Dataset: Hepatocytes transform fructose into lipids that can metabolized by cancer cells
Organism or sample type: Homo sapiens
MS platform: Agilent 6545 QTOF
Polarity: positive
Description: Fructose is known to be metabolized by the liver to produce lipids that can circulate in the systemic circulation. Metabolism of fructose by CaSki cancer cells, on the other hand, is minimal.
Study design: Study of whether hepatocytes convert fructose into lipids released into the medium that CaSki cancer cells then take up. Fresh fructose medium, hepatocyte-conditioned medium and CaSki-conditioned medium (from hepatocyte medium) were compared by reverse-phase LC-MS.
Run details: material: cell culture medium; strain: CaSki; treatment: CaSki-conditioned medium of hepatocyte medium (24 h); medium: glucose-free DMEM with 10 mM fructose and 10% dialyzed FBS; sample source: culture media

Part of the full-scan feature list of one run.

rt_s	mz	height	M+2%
76	485.4	3.8e3	-
76	384.8	3.4e3	-
76	385.3	1.7e3	-
76	243.2	1.2e3	-
77	990.4	2.6e3	14
77	1149.3	2.5e3	17
77	1171.3	1.5e3	-
78	973.3	2.5e3	14
78	176.1	4.6e3	-
78	995.3	1.1e3	-
78	150.1	1.1e3	-
79	258.1	6.1e4	1
79	184.1	3.1e3	-
79	192.2	2.1e3	-
79	192.0	1.0e3	-
79	159.1	4.7e3	-
79	175.1	2.9e3	-
79	166.1	1.1e3	-
79	370.2	7.6e2	-
80	175.1	4.1e3	-
80	165.1	2.8e3	-
80	315.1	2.5e3	-
80	185.1	1.8e3	-
80	182.1	1.7e3	-
80	194.1	1.6e3	-
80	242.9	1.3e3	-
80	153.1	9.6e2	-
80	157.1	8.6e2	-
80	193.2	8.0e2	-
80	198.1	7.2e2	-
80	202.2	1.2e4	7
80	174.1	2.2e3	-
80	188.1	1.2e3	-
80	154.1	1.2e3	-
80	302.2	1.2e3	-
80	151.1	8.2e2	-
80	353.1	7.5e2	-
80	174.1	6.8e2	-
80	264.9	6.6e2	-
80	156.1	6.4e2	-
